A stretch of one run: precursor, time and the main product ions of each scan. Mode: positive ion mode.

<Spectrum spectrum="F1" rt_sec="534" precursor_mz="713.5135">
<mz>81.0677 167.0214 221.1205 230.1380 293.1789 311.1861 311.2503 348.2452 348.7455 367.2034 384.2586 385.2501 385.7528 386.2515 387.2535 389.2173 512.3740 512.8871 549.3817 549.8845 550.3939 711.5129</mz>
<intensity>4 5 54 9 5 9 4 28 5 8 4 100 43 21 4 5 9 6 47 28 7 4</intensity>
</Spectrum>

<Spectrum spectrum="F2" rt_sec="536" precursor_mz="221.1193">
<mz>82.0720 91.0513 95.0824 106.0636 107.0737 107.0854 123.1117 129.0714 131.0039 135.0756 159.0964 159.1113 162.1052 163.0831 167.0250 174.0964 184.0978 187.1472 202.1110 205.1997 206.1260 221.1198</mz>
<intensity>9 8 8 6 12 16 12 8 10 8 13 17 10 7 13 6 11 6 15 10 12 100</intensity>
</Spectrum>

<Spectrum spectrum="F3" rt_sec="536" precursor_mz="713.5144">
<mz>130.9992 149.0134 167.0196 175.0970 221.1192 237.2217 293.1770 311.1906 348.2437 349.2494 367.1963 368.2096 382.2394 385.2520 385.7531 386.2507 512.3707 512.8786 549.3829 549.8852 550.3805 550.8911</mz>
<intensity>7 6 5 9 34 8 7 10 7 7 8 6 6 100 57 16 8 7 67 31 8 11</intensity>
</Spectrum>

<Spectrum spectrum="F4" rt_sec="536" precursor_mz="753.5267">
<mz>221.1181 367.2168 385.2496 385.7563 422.2613 422.7584 423.1634 425.2669 426.2676 549.3758 586.3832 586.8856 751.5291</mz>
<intensity>5 5 8 4 23 7 4 100 17 6 7 8 5</intensity>
</Spectrum>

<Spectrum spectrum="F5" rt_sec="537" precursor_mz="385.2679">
<mz>81.0666 101.9157 105.0649 147.1252 149.0073 159.1184 183.1131 184.0853 193.1960 215.1810 221.1189 243.2157 247.2448 284.2763 311.1932 335.1664 342.7443 367.1997 383.2134 383.2549 383.3068 385.2639</mz>
<intensity>10 6 6 7 13 8 6 6 6 7 8 6 6 9 8 8 8 22 9 12 8 100</intensity>
</Spectrum>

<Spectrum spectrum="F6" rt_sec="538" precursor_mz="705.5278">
<mz>124.9975 184.0737 185.0750 351.2512 352.2579 361.2528 374.2606 377.2653 378.2683 532.3876 702.5370 703.5726</mz>
<intensity>6 100 5 44 13 3 6 68 19 4 3 26</intensity>
</Spectrum>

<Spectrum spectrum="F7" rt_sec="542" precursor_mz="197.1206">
<mz>81.0678 95.0827 97.0614 98.9760 107.0846 109.0472 109.0973 113.1009 121.0968 123.1139 131.0017 133.0988 135.1178 137.0097 139.1135 149.0121 150.0127 151.1436 167.0194 169.0873 190.0477 197.1197</mz>
<intensity>11 11 10 8 11 9 23 14 7 7 65 18 7 8 8 100 13 9 25 9 12 26</intensity>
</Spectrum>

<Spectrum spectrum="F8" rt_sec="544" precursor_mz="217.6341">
<mz>81.0669 82.9779 86.9712 95.0865 100.9897 109.0987 112.9886 121.1025 123.1236 127.1123 131.0021 149.0112 150.0203 150.1353 167.0205 175.1483 196.9345 197.0823 197.1199 198.1188 206.1248 207.1297</mz>
<intensity>9 3 5 19 4 7 5 7 6 5 51 76 4 5 28 6 4 4 81 4 100 10</intensity>
</Spectrum>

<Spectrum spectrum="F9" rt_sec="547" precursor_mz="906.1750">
<mz>131.0011 197.1203 206.1254 319.1943 337.2059 374.2588 374.7601 375.2623 375.7626 551.3978 551.8986 552.4002 552.9029</mz>
<intensity>3 6 4 7 20 100 46 13 4 89 71 28 6</intensity>
</Spectrum>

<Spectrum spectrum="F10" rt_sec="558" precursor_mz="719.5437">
<mz>337.2073 365.2670 366.2711 368.2595 368.7601 374.2589 374.7608 377.2672 378.2700 539.3970 545.3990 545.8961</mz>
<intensity>4 25 3 8 4 8 4 100 21 3 6 4</intensity>
</Spectrum>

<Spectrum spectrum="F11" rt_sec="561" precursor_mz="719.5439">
<mz>337.2038 365.2676 366.2695 368.2584 368.7594 374.2578 374.7611 377.2666 378.2707 379.2721 539.3983 545.4049 545.9018 551.4068</mz>
<intensity>3 29 6 8 5 10 4 100 24 3 4 5 4 3</intensity>
</Spectrum>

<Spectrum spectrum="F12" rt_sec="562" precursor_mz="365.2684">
<mz>81.0684 95.0830 102.0924 109.0642 111.1149 119.0842 130.9999 131.0836 143.0677 149.0120 158.1050 233.0391 257.1185 291.1298 319.2025 325.2025 338.2089 339.2261 343.2237 347.7511 363.2883 365.2674</mz>
<intensity>3 4 3 4 8 6 12 5 4 5 3 3 3 4 4 6 3 4 4 3 24 100</intensity>
</Spectrum>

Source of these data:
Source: Mus musculus
Acquired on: maXis
Preparation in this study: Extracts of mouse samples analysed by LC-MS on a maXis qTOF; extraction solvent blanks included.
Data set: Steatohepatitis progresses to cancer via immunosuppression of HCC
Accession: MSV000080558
